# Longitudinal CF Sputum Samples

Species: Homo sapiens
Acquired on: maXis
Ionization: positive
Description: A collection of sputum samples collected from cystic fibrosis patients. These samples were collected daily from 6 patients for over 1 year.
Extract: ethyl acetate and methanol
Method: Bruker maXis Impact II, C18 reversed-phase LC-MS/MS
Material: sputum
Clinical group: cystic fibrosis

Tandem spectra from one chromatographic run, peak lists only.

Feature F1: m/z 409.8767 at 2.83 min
```
	70.0597(100)
	84.0391(13)
	84.0759(12)
	98.0558(15)
	105.0634(48)
	110.0671(84)
	126.0525(21)
	127.0820(51)
	129.0993(71)
	136.0728(7)
	141.0675(7)
	155.0791(46)
	162.0984(10)
	164.0311(8)
	166.0551(9)
	167.1143(7)
	171.0760(7)
	181.0589(17)
	186.1218(28)
	187.1240(7)
	188.1083(7)
	191.1296(7)
	195.1136(9)
	199.0734(10)
	207.1242(26)
	235.1174(34)
	236.1248(11)
	244.1295(8)
	245.1139(80)
	266.1129(8)
	273.1128(7)
	274.1307(19)
	283.1771(44)
	332.1735(11)
	389.1900(7)
	402.2271(7)
```

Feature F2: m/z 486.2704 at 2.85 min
```
	70.0596(50)
	71.0629(6)
	98.0568(22)
	126.0525(27)
	127.0834(100)
	128.0863(7)
	129.0983(32)
	147.0729(14)
	155.0796(95)
	156.0828(10)
	167.1168(12)
	186.1223(20)
	195.1115(22)
	227.1046(5)
	244.1286(67)
	245.1300(7)
	252.1336(16)
	253.1353(6)
	283.1758(52)
	284.1801(8)
	312.1743(4)
	312.6765(5)
	349.1896(6)
	360.7123(8)
	372.2214(6)
	380.2303(64)
	381.2352(12)
	409.2333(7)
	409.7335(5)
	477.2822(14)
	478.2808(5)
```

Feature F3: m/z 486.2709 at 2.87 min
```
	70.0599(51)
	98.0560(21)
	126.0521(29)
	127.0834(100)
	128.0865(8)
	129.0993(29)
	147.0741(9)
	155.0797(93)
	156.0827(7)
	167.1168(12)
	186.1222(19)
	195.1121(22)
	244.1292(56)
	245.1311(7)
	252.1341(17)
	269.1642(5)
	283.1780(53)
	284.1797(9)
	312.1820(8)
	312.6792(4)
	349.1873(7)
	360.7082(6)
	361.2102(4)
	372.2273(5)
	380.2309(62)
	381.2343(16)
	409.2327(6)
	409.7330(4)
	477.2822(13)
	478.2870(5)
```

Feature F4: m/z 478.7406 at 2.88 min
```
	70.0598(11)
	84.0410(13)
	110.0677(100)
	111.0716(5)
	112.0844(7)
	129.0626(25)
	167.0903(17)
	185.1029(25)
	195.0828(13)
	195.1091(7)
	212.1064(7)
	212.1400(10)
	213.1221(52)
	214.1261(7)
	222.0832(6)
	223.0725(4)
	224.1136(12)
	237.1319(5)
	240.0974(18)
	252.1088(9)
	254.1611(56)
	255.1587(6)
	268.1382(7)
	280.0904(6)
	297.1186(12)
	302.1705(8)
	335.1486(10)
	352.2001(8)
	359.6978(5)
	369.2276(23)
	446.1856(5)
	463.2046(23)
	464.2018(8)
	466.2791(83)
	467.2806(16)
	478.7406(11)
```

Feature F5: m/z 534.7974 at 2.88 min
```
	70.0601(21)
	71.0630(5)
	98.0564(18)
	126.0516(39)
	127.0572(5)
	127.0837(87)
	128.0863(12)
	129.0990(14)
	147.0741(10)
	155.0799(100)
	156.0833(10)
	167.1173(13)
	183.0715(5)
	186.1237(13)
	195.1110(14)
	224.1380(6)
	244.1301(42)
	245.1335(5)
	252.1331(29)
	253.1371(5)
	264.1654(5)
	283.1780(40)
	284.1659(8)
	312.1808(10)
	349.1897(9)
	360.7086(10)
	380.2301(69)
	381.2264(8)
	409.2312(12)
	410.2360(5)
	457.7630(9)
	458.2582(12)
	477.2837(22)
	478.2823(8)
	510.1973(6)
	526.3025(17)
```

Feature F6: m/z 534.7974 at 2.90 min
```
	70.0600(36)
	98.0561(23)
	126.0518(29)
	127.0837(93)
	128.0870(12)
	129.0985(13)
	147.0726(7)
	155.0794(100)
	156.0829(10)
	167.1159(11)
	186.1231(14)
	195.1125(28)
	227.0997(4)
	244.1283(42)
	245.1322(6)
	252.1340(28)
	253.1369(6)
	283.1770(41)
	284.1776(6)
	292.1667(5)
	312.1807(7)
	349.1849(11)
	360.7097(10)
	361.2080(8)
	380.2301(52)
	381.2310(16)
	409.2340(5)
	457.7588(10)
	477.2829(17)
	478.2896(5)
	526.2994(23)
	527.3004(8)
```

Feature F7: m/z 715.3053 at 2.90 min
```
	311.1766(4)
	366.1397(6)
	389.1790(6)
	618.2452(11)
	619.2432(5)
	715.3030(100)
```

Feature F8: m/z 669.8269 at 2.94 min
```
	70.0598(33)
	84.0416(10)
	101.0680(15)
	110.0671(18)
	126.0540(8)
	127.0833(11)
	129.0981(16)
	155.0780(19)
	186.1209(12)
	198.0860(7)
	199.0692(12)
	207.1225(10)
	235.1193(20)
	245.1131(100)
	246.1161(13)
	266.1086(7)
	283.1759(42)
	284.1810(7)
	304.1757(10)
	309.1185(31)
	327.1309(25)
	328.1300(7)
	332.1696(8)
	384.1527(49)
	385.1533(15)
	401.2291(7)
	402.2324(8)
	429.2239(9)
	430.2259(9)
	478.7484(8)
	486.2438(9)
	527.2830(30)
	528.2863(10)
	614.3415(16)
	615.3475(7)
	669.8247(17)
```

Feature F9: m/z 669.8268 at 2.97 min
```
	70.0602(23)
	84.0394(13)
	101.0667(25)
	110.0677(23)
	127.0842(13)
	129.0993(16)
	155.0790(17)
	181.0594(7)
	186.1238(12)
	198.0869(14)
	216.0981(13)
	235.1185(21)
	244.1304(9)
	245.1127(100)
	246.1206(11)
	252.1356(10)
	266.1116(14)
	283.1747(58)
	304.1730(11)
	309.1217(28)
	309.1968(13)
	327.1317(33)
	332.1763(20)
	366.1414(8)
	373.2096(9)
	384.1539(70)
	385.1594(8)
	401.2331(8)
	402.2252(7)
	429.2276(15)
	429.7356(9)
	430.2258(12)
	517.2887(9)
	527.2791(20)
	528.2916(17)
	614.3443(18)
```

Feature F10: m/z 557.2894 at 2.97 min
```
	70.0598(58)
	98.0556(10)
	101.0657(6)
	126.0504(21)
	127.0854(14)
	129.1000(24)
	147.0774(11)
	155.0802(16)
	167.1171(15)
	183.0738(20)
	186.1223(10)
	195.1123(9)
	198.1220(7)
	213.1233(11)
	226.1190(33)
	244.1300(53)
	245.1296(9)
	252.1305(7)
	266.1139(100)
	267.1170(12)
	283.1390(10)
	296.1727(7)
	310.1745(14)
	323.1657(9)
	324.1687(7)
	335.1719(15)
	349.1892(12)
	376.2137(13)
	376.7084(9)
	407.2351(9)
	411.2386(21)
	424.7370(7)
	429.2537(8)
	508.2900(30)
	509.2968(14)
	540.2820(8)
```

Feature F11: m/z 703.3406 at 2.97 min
```
	70.0600(7)
	126.0535(6)
	183.0756(6)
	195.1038(6)
	244.1279(11)
	266.1140(100)
	267.1179(14)
	335.1725(28)
	336.1770(7)
	341.1835(45)
	342.1895(14)
	363.1667(24)
	364.1692(8)
	438.2358(26)
	439.2554(6)
	460.2121(4)
	535.2863(11)
```

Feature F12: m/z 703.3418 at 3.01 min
```
	70.0603(15)
	126.0520(7)
	167.1160(5)
	183.0756(6)
	195.1117(5)
	238.1139(7)
	244.1279(11)
	266.1144(100)
	267.1164(12)
	323.1678(6)
	335.1719(35)
	336.1760(11)
	341.1815(45)
	342.1831(10)
	363.1665(30)
	364.1718(6)
	432.2347(4)
	438.2379(41)
	439.2359(6)
	535.2885(13)
	536.2888(6)
	703.3438(5)
```

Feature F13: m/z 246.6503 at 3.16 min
```
	69.0636(6)
	70.0599(10)
	75.0513(5)
	86.0919(100)
	95.0565(9)
	100.0469(5)
	112.0828(14)
	113.0677(5)
	115.0833(21)
	116.0684(8)
	120.0773(28)
	121.0815(5)
	124.0833(4)
	127.0849(5)
	132.0986(5)
	138.0599(5)
	140.0797(17)
	152.0799(5)
	158.0908(14)
	166.0850(8)
	169.1064(5)
	172.1061(5)
	173.0916(6)
	175.1173(9)
	197.1020(26)
	214.1296(8)
	215.1131(10)
	232.1405(64)
	233.1419(8)
```

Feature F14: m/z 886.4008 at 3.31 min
```
	411.1611(5)
	758.3496(10)
	886.4023(100)
```

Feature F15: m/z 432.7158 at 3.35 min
```
	70.0596(46)
	71.0616(7)
	84.0387(30)
	86.0915(10)
	101.0701(11)
	102.0492(6)
	129.0626(12)
	129.0970(7)
	130.0480(47)
	132.0756(6)
	141.0641(13)
	147.0728(29)
	169.0605(7)
	183.0738(7)
	183.1463(9)
	211.1441(8)
	223.0737(8)
	239.1212(6)
	240.0977(12)
	241.0823(42)
	243.1117(11)
	255.1477(6)
	257.1215(5)
	258.1056(10)
	266.1133(100)
	267.1140(21)
	268.1756(7)
	280.1994(14)
	281.0792(10)
	297.1194(6)
	316.1347(6)
	335.1707(19)
	342.2261(6)
	363.1678(15)
	372.1567(7)
```

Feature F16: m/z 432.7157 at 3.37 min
```
	70.0596(35)
	84.0395(47)
	86.0893(7)
	101.0680(18)
	102.0510(8)
	115.0471(11)
	129.0617(14)
	130.0482(53)
	132.0731(8)
	147.0717(18)
	167.0788(6)
	169.0595(9)
	183.0720(11)
	183.1466(34)
	184.1487(6)
	186.0831(6)
	195.0787(7)
	211.1459(7)
	213.0948(7)
	238.1175(21)
	240.1003(6)
	241.0801(38)
	243.1100(11)
	257.1249(11)
	258.1063(21)
	266.1136(100)
	267.1187(20)
	268.1639(9)
	281.0779(13)
	297.1897(7)
	298.1038(6)
	315.1295(13)
	327.1331(8)
	335.1714(27)
	342.2188(14)
	363.1678(9)
```

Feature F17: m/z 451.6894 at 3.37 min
```
	84.0398(18)
	245.1096(7)
	266.1136(7)
	267.1180(6)
	272.1158(20)
	281.1221(20)
	286.1149(23)
	295.1158(20)
	301.1271(43)
	314.1379(17)
	315.1322(15)
	323.1353(36)
	325.1201(6)
	345.1472(5)
	356.1469(18)
	364.6550(100)
	365.1534(81)
	365.6552(17)
	366.1541(7)
	378.6517(13)
	379.1481(13)
	387.6649(12)
	418.1396(15)
	420.6623(15)
	429.1755(21)
	429.6813(15)
	443.1690(13)
	443.6876(10)
	451.6872(25)
```

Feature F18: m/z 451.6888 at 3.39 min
```
	70.0616(5)
	84.0401(19)
	86.0920(7)
	239.1129(8)
	245.1121(10)
	246.0977(7)
	254.1148(6)
	266.1210(7)
	267.1310(5)
	272.1169(14)
	281.1192(9)
	286.1112(21)
	287.1228(6)
	295.1194(19)
	301.1255(20)
	303.1243(6)
	309.1352(12)
	314.1326(25)
	315.1281(15)
	323.1361(35)
	324.1329(6)
	356.1444(12)
	364.6563(100)
	365.1542(75)
	365.6519(16)
	378.6531(16)
	379.1456(21)
	387.6601(14)
	418.1390(9)
	420.6610(12)
	429.1756(24)
	429.6818(11)
	451.6890(10)
```

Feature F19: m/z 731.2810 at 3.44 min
```
	86.0917(11)
	102.0504(12)
	115.0492(24)
	120.0772(18)
	158.0883(15)
	171.0754(14)
	175.1178(50)
	185.0547(19)
	199.0704(38)
	202.0790(21)
	242.0764(29)
	245.0738(12)
	276.1377(12)
	286.1064(27)
	287.1050(10)
	287.1359(13)
	299.0983(23)
	304.1617(66)
	314.0987(20)
	327.1314(13)
	343.1298(13)
	382.1400(26)
	400.1494(32)
	410.1336(11)
	415.1952(13)
	428.1439(25)
	433.2056(73)
	434.2075(10)
	442.1550(19)
	445.1685(11)
	539.1726(13)
	548.2321(100)
	549.2342(21)
	661.3146(64)
	662.3212(22)
	682.2945(11)
```

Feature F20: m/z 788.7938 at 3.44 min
```
	145.0589(18)
	171.0760(7)
	173.0553(28)
	175.1179(30)
	185.0563(10)
	199.0713(19)
	202.0788(11)
	230.0761(23)
	233.1642(8)
	258.1057(7)
	269.1227(7)
	281.0908(8)
	299.0994(10)
	304.1595(53)
	314.0996(13)
	328.1347(8)
	345.1010(10)
	371.1245(8)
	415.1888(8)
	433.2021(47)
	434.2071(11)
	442.1587(13)
	497.1616(7)
	515.1762(12)
	543.1703(23)
	548.2321(100)
	549.2347(27)
	560.1956(10)
	644.7794(8)
	653.2101(7)
	654.2853(9)
	661.3178(43)
	662.3163(8)
	671.2312(13)
	739.8123(7)
	788.7941(9)
```

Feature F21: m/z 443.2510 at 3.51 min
```
	70.0598(44)
	72.0762(8)
	127.0832(10)
	142.0835(9)
	187.1059(45)
	188.1053(6)
	229.1542(100)
	230.1547(15)
	231.1579(6)
```

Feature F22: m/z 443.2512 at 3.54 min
```
	70.0600(35)
	72.0762(5)
	127.0826(4)
	142.0833(9)
	169.0960(5)
	187.1068(49)
	229.1550(100)
	230.1578(11)
```

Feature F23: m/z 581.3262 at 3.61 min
```
	70.0608(30)
	98.0567(7)
	126.0527(11)
	167.1163(5)
	195.1126(15)
	197.1026(13)
	199.1403(7)
	213.1400(22)
	214.1292(26)
	233.1274(8)
	247.1670(30)
	253.1422(5)
	261.1627(76)
	266.1478(11)
	267.1799(5)
	279.1339(100)
	280.1362(26)
	295.6937(7)
	296.1905(6)
	299.2211(15)
	309.6896(49)
	310.1918(26)
	310.6967(8)
	311.1854(7)
	327.2151(63)
	328.2185(11)
	335.2090(7)
	358.2186(15)
	363.2010(7)
	407.2446(11)
	424.2712(14)
	432.2632(7)
	433.2661(6)
	504.2870(6)
	529.3097(10)
	544.2750(9)
```

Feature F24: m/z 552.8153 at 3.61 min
```
	70.0601(41)
	71.0655(6)
	112.0838(6)
	126.0547(9)
	136.0744(11)
	157.1084(6)
	167.1178(6)
	170.1281(13)
	184.1249(100)
	195.1094(22)
	211.1424(6)
	219.1590(9)
	225.1727(14)
	233.1559(22)
	242.1997(20)
	266.1098(7)
	266.1510(6)
	267.1189(8)
	270.1922(59)
	271.1967(10)
	279.1357(89)
	280.1341(12)
	281.1787(19)
	292.1670(11)
	309.1994(7)
	335.2113(15)
	339.2551(6)
	350.2190(6)
	351.2089(8)
	363.2029(7)
	367.2520(7)
	432.2658(15)
	464.3016(11)
	529.3137(12)
	530.3127(11)
	544.2783(8)
```

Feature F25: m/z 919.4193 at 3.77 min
```
	175.1183(8)
	269.1308(7)
	304.1632(12)
	433.2078(14)
	565.9601(13)
	677.9693(24)
	789.9921(34)
	919.4181(100)
```

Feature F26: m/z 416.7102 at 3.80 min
```
	70.0595(68)
	83.0555(7)
	84.0409(9)
	93.0402(8)
	102.0520(14)
	110.0673(100)
	112.0826(9)
	120.0780(43)
	123.0518(10)
	140.0794(22)
	148.0868(10)
	155.0892(12)
	156.0902(6)
	185.1070(12)
	198.1101(71)
	199.1111(11)
	212.1095(28)
	235.1185(19)
	241.1298(12)
	249.1519(8)
	252.1430(10)
	260.1135(7)
	263.1412(31)
	269.1251(7)
	272.1494(23)
	277.1406(77)
	278.1421(11)
	294.1687(39)
	295.1719(20)
	314.1477(15)
	371.1476(8)
	395.2181(30)
	396.2142(7)
	405.2282(21)
	406.1769(11)
	406.2271(7)
```

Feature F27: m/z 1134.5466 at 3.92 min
```
	198.1230(5)
	211.1445(9)
	226.1167(29)
	227.1140(4)
	258.1078(14)
	279.1339(45)
	280.1394(8)
	338.1222(5)
	374.2082(24)
	389.1813(7)
	422.2383(9)
	450.2326(17)
	457.2455(5)
	468.2428(16)
	504.2465(100)
	505.2495(13)
	585.3060(5)
	599.3226(8)
	603.3126(9)
	613.2952(8)
	631.3120(29)
	632.3131(7)
	667.3105(30)
	856.4291(11)
	857.4149(5)
	877.4398(18)
	878.4582(15)
	879.4478(6)
	1134.5331(12)
```

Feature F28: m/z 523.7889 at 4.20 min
```
	70.0593(22)
	86.0929(14)
	98.0569(10)
	101.0682(10)
	116.0668(36)
	120.0776(100)
	121.0807(10)
	126.0517(21)
	143.1156(51)
	155.0803(6)
	167.1170(14)
	171.1114(13)
	181.1137(13)
	195.1133(43)
	198.1232(7)
	217.1360(7)
	226.1193(30)
	227.1047(10)
	240.1740(9)
	268.1667(8)
	292.1667(14)
	309.1921(6)
	323.1711(16)
	324.1534(11)
	341.1826(12)
	342.1808(7)
	389.2212(13)
	415.2316(12)
	420.2213(14)
	421.2304(13)
	438.2364(35)
	439.2344(26)
	440.2383(8)
	489.2865(7)
	513.2880(7)
	517.2737(12)
```

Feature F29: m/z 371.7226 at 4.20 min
```
	70.0603(22)
	72.0753(18)
	86.0926(44)
	88.0355(4)
	106.0462(22)
	127.0836(10)
	142.0838(20)
	183.1480(100)
	184.1506(10)
	185.1653(8)
	187.1064(85)
	188.1076(5)
	211.1432(47)
	212.1484(6)
	215.1040(12)
	282.2188(4)
	310.2144(8)
	312.1571(12)
```

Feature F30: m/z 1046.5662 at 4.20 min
```
	226.1173(6)
	318.1816(6)
	341.1784(8)
	365.2148(5)
	415.2361(7)
	438.2372(31)
	439.2390(7)
	512.2908(8)
	513.2866(5)
	517.2772(4)
	535.2888(61)
	536.2907(28)
	609.3438(17)
	610.3440(5)
	614.3317(9)
	632.3403(43)
	633.3440(21)
	634.3443(5)
	706.3942(4)
	729.3946(100)
	730.3958(30)
	731.3921(10)
	876.4683(12)
	877.4648(7)
	1046.5715(20)
```

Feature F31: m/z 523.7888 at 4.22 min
```
	70.0599(24)
	86.0921(11)
	98.0566(10)
	101.0674(6)
	116.0667(37)
	120.0781(100)
	121.0811(9)
	126.0522(25)
	143.1156(62)
	167.1165(12)
	171.1113(15)
	181.1144(8)
	195.1116(33)
	212.1388(10)
	226.1189(30)
	227.1019(7)
	244.1319(7)
	292.1661(8)
	295.1786(7)
	309.1896(7)
	318.1791(8)
	323.1718(15)
	324.1688(8)
	341.1817(16)
	342.1866(7)
	361.2262(7)
	389.2167(12)
	392.2316(6)
	406.2447(6)
	415.2366(7)
	420.2262(10)
	438.2380(30)
	439.2384(19)
	440.2329(6)
	512.2873(8)
	517.2772(8)
```

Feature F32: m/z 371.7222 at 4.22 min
```
	70.0598(29)
	72.0756(13)
	86.0920(41)
	87.0937(5)
	88.0356(6)
	106.0452(17)
	127.0838(11)
	142.0842(23)
	183.1484(100)
	184.1497(11)
	185.1639(11)
	187.1063(69)
	188.1116(10)
	211.1437(69)
	212.1427(9)
	213.1604(5)
	215.1030(17)
	310.2155(12)
	312.1541(16)
```

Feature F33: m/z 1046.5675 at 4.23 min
```
	195.1116(8)
	226.1209(5)
	318.1796(7)
	341.1814(9)
	415.2338(8)
	438.2350(37)
	439.2377(8)
	484.2961(5)
	512.2875(16)
	513.2945(6)
	517.2773(8)
	535.2891(81)
	536.2874(18)
	581.3432(7)
	609.3373(16)
	610.3436(8)
	614.3293(6)
	632.3397(48)
	633.3433(26)
	729.3947(100)
	730.3972(43)
	731.3988(10)
	876.4545(10)
	1046.5710(20)
```

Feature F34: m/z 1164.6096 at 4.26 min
```
	304.1695(6)
	376.1831(6)
	473.2458(27)
	474.2398(8)
	498.2683(7)
	570.2888(23)
	571.2950(5)
	595.3260(6)
	596.3149(4)
	667.3452(57)
	668.3456(24)
	669.3460(5)
	692.3755(6)
	764.4009(21)
	765.4020(6)
	789.4329(5)
	861.4494(100)
	862.4534(42)
	863.4620(8)
	961.5134(4)
	1164.6222(15)
```

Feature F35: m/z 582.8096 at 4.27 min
```
	70.0596(47)
	72.0760(26)
	98.0561(27)
	120.0780(42)
	126.0516(39)
	167.1162(16)
	177.1011(100)
	178.1047(15)
	181.1146(34)
	195.1120(73)
	196.1155(10)
	201.1156(6)
	205.0970(43)
	206.0965(8)
	244.1439(6)
	264.1696(8)
	279.1343(82)
	280.1371(10)
	292.1629(38)
	293.1692(11)
	304.1643(9)
	361.2272(23)
	371.2018(5)
	376.1887(94)
	377.1881(17)
	389.2181(59)
	390.2218(8)
	458.2771(13)
	459.2821(10)
	473.2397(52)
	474.2477(12)
	486.2722(17)
	488.2874(7)
	498.2750(11)
	570.2944(27)
	571.2952(13)
```

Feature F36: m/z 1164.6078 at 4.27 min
```
	195.1122(5)
	376.1885(13)
	401.2174(4)
	473.2424(31)
	474.2426(13)
	498.2725(4)
	570.2897(25)
	571.2952(10)
	595.3214(8)
	667.3454(97)
	668.3525(34)
	669.3567(12)
	692.3737(6)
	693.3799(5)
	764.3979(21)
	765.3985(8)
	861.4521(100)
	862.4552(49)
	863.4545(14)
	863.5184(4)
	1164.6096(15)
```

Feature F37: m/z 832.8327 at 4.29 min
```
	70.0597(10)
	86.0914(10)
	181.0577(4)
	229.1217(5)
	229.1543(100)
	230.1568(6)
	245.0772(11)
	312.1557(8)
	340.1451(5)
	409.1672(6)
	442.1555(7)
	453.1332(5)
	455.1766(19)
	541.2222(10)
	656.2558(6)
	657.2584(4)
	699.2429(6)
```

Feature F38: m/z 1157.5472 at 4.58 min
```
	70.0604(6)
	115.0834(7)
	136.0733(5)
	183.1506(4)
	198.1208(6)
	209.0904(4)
	226.1183(52)
	227.1197(9)
	279.1348(100)
	280.1381(14)
	355.1583(6)
	374.2054(6)
	389.1833(13)
	487.2072(5)
	488.2294(5)
	504.2437(38)
	505.2486(6)
	565.2917(5)
	667.3069(11)
	728.3643(5)
	729.3716(4)
	877.4493(7)
	886.3696(7)
	924.4916(6)
	1082.4802(8)
	1083.4858(5)
	1084.5023(4)
```

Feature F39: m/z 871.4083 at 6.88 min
```
	119.0773(5)
	123.0385(17)
	135.0789(5)
	137.0527(10)
	181.0833(4)
	209.0833(6)
	225.0718(5)
	237.1071(5)
	253.1019(5)
	255.1259(6)
	323.1952(5)
	437.1938(100)
	438.1925(23)
	453.1657(33)
	454.1703(18)
	455.2308(6)
	456.1721(5)
	457.2478(5)
	461.2255(6)
```

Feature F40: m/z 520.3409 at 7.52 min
```
	86.0923(10)
	99.0401(4)
	104.1019(28)
	105.1086(4)
	184.0719(100)
	185.0751(8)
	209.0776(6)
	223.0920(4)
	337.2728(5)
	520.3397(13)
```
